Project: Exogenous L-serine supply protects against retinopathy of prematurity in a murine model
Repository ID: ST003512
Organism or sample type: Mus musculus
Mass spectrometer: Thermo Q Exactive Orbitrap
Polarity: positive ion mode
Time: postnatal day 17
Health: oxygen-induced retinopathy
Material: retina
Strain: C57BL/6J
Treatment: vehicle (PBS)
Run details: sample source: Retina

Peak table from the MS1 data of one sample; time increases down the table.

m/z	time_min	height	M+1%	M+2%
709.9314	15.86	1.1e5	-	-
827.9181	15.86	4.1e4	102	-
710.0750	15.88	1.0e5	-	-
709.7878	15.88	9.1e4	-	-
710.3616	15.88	5.1e4	-	-
621.4417	15.88	4.0e4	-	-
621.1908	15.88	3.9e4	-	-
89.1077	15.88	3.3e4	-	-
828.4207	15.88	3.3e4	-	-
993.7032	15.88	2.5e4	-	-
233.1488	15.90	2.1e5	10	-
144.1016	15.90	3.7e4	-	-
828.5865	15.90	2.3e4	-	-
621.5671	15.93	3.2e4	-	-
709.6453	15.97	4.4e4	-	-
710.5045	15.97	3.1e4	-	-
993.5023	15.97	2.5e4	-	-
621.6916	15.97	2.5e4	-	-
247.1078	16.06	7.4e4	-	-
225.1260	16.06	6.5e4	-	-
138.1050	16.09	4.6e4	-	-
263.0368	16.16	7.5e4	-	-
103.9554	16.18	7.1e4	-	-
245.0233	16.18	2.2e4	-	-
130.0973	16.25	7.2e4	-	-
70.0657	16.25	5.3e4	-	-
138.1051	16.27	6.8e4	-	-
75.0761	16.27	2.5e4	-	-
281.0474	16.36	1.8e5	-	-
254.9744	16.36	2.6e4	-	-
230.0529	16.36	2.4e4	-	-
72.0813	16.39	2.1e5	-	-
240.0001	16.39	2.4e4	-	-
138.1051	16.41	4.4e4	-	-
128.9533	16.41	4.1e4	-	-
175.1184	16.41	3.8e4	-	-
145.0128	16.41	2.3e4	-	-
218.9835	16.43	3.1e4	-	-
307.0265	16.43	2.8e4	-	-
297.0213	16.45	4.0e4	-	-
